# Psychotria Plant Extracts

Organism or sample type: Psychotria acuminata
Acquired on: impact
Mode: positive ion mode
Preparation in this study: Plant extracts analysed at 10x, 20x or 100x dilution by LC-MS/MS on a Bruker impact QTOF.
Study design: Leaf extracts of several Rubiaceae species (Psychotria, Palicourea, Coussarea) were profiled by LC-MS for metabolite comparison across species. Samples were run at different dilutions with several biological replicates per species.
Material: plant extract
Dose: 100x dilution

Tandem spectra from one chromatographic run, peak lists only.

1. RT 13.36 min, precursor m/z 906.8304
top, >60%: [226.9509]
high, 25-60%: [430.9179,158.9626,362.9315]
mid, 5-25%: [294.9255,209.0323,299.0538,345.9036,282.0508,498.9061]

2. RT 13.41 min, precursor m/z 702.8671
top, >60%: [226.9524]
high, 25-60%: [158.9644]
mid, 5-25%: [362.9284,228.9639,329.1763,386.1671,417.3168,312.2968,420.8860,289.9146]

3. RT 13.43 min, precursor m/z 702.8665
top, >60%: [226.9511]
high, 25-60%: [158.9636]
mid, 5-25%: [362.9329,227.9422,129.9807,430.9144,665.4596,563.3617,301.2122,158.0721]

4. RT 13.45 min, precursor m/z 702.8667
top, >60%: [226.9507,158.9642]
mid, 5-25%: [430.9186,669.4705,362.9243,294.9363,669.9662,431.9216,129.9853,672.9587]

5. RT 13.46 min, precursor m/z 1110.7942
top, >60%: [226.9505]
high, 25-60%: [362.9256,430.9124,566.8854,294.9391]
mid, 5-25%: [265.9627,158.9607,227.9561,498.9041,266.0805]

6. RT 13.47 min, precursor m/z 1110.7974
top, >60%: [226.9520,430.9154]
high, 25-60%: [362.9273]
mid, 5-25%: [566.8900,158.9646,770.8316,498.9146,498.8820,538.1984,697.8506]

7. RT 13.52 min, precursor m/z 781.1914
top, >60%: [781.1842]
mid, 5-25%: [216.9186,226.9537,362.9312,129.9871,712.4867,224.0504,554.3695,310.9260,325.0612]

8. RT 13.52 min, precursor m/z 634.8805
top, >60%: [226.9505,158.9666]
mid, 5-25%: [228.9619,468.7324,598.3780,633.3320,227.9574,437.2297,465.2229,241.0909]

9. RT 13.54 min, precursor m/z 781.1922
top, >60%: [781.1893]
high, 25-60%: [226.9499]
mid, 5-25%: [371.1540,129.9899,122.0968,294.9346,135.0045,356.1955,456.8395,447.9148]

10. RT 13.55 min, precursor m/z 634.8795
top, >60%: [226.9523]
high, 25-60%: [158.9628]
mid, 5-25%: [362.9244,204.1717,159.9696,435.2442,591.3407,614.3904,438.1389,598.4036]

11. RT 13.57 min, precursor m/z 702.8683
top, >60%: [226.9523]
high, 25-60%: [158.9657]
mid, 5-25%: [227.9521,362.9248,430.9150,129.9821,285.0122,669.9485,294.9362,437.1906]

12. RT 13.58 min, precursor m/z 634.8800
top, >60%: [226.9522]
high, 25-60%: [158.9645]
mid, 5-25%: [227.9475,159.9700,230.0046,363.9344,294.9421,279.7947,296.9725,362.9259]

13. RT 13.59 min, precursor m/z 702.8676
top, >60%: [226.9513,158.9640]
mid, 5-25%: [227.9546,294.9384,362.9300,425.2711,102.0741,166.8953,216.0484,197.9862]

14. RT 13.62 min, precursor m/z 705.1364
top, >60%: [158.9642,226.9517]
mid, 5-25%: [705.1310,362.9283,700.9984,265.9548,145.1774,226.9154,257.9823,227.9535]

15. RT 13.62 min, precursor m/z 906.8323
top, >60%: [226.9527]
high, 25-60%: [158.9619,362.9297,430.9171]
mid, 5-25%: [294.9392,702.8704,355.0668,498.9001,227.9581,232.9511]

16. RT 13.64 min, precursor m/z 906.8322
top, >60%: [226.9502]
high, 25-60%: [430.9182,362.9281]
mid, 5-25%: [158.9657,294.9377,359.0251,498.8941,190.9698,370.9268,163.0403]

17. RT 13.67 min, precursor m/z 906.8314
top, >60%: [226.9510]
high, 25-60%: [362.9230]
mid, 5-25%: [430.9083,158.9623,839.4996,839.4387,294.9361,364.9286,566.8788,227.9520]

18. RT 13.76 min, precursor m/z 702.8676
top, >60%: [226.9522]
high, 25-60%: [158.9647]
mid, 5-25%: [698.9852,228.9619,159.9690,362.9269,227.9560,174.9423,420.8574,701.0018]

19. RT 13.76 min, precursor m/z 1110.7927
top, >60%: [226.9505]
high, 25-60%: [430.9142,362.9216]
mid, 5-25%: [158.9639,566.8863,294.9320,498.8972,334.8517,770.8495,634.8666]

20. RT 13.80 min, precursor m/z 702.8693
top, >60%: [226.9525]
high, 25-60%: [158.9640]
mid, 5-25%: [227.9531,159.9652,699.4760,228.9518,430.9153,700.4953,446.8677,698.9969]

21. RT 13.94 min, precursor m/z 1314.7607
top, >60%: [226.9534]
high, 25-60%: [430.9132,362.9262]
mid, 5-25%: [566.8920,294.9401,702.8672,498.8840,634.8749,432.9231,770.8394]

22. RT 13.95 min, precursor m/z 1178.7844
top, >60%: [226.9518]
high, 25-60%: [430.9159,362.9257,566.8830]
mid, 5-25%: [498.9015,158.9625,770.8210,698.4583,634.8803,294.9373]

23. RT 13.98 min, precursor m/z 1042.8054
top, >60%: [226.9509]
high, 25-60%: [362.9266,430.9144]
mid, 5-25%: [158.9651,566.8896,634.8754,770.8490,363.9321,294.9417,226.1654]

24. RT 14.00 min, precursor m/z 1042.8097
top, >60%: [226.9507]
high, 25-60%: [430.9152]
mid, 5-25%: [362.9240,158.9647,702.8463,265.9621,566.8935,702.9045,364.9389,270.8000]

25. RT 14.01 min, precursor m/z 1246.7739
top, >60%: [226.9534]
high, 25-60%: [430.9136,362.9276,498.8989,702.8707]
mid, 5-25%: [634.8580,158.9605,469.9251,294.9423,702.8363]
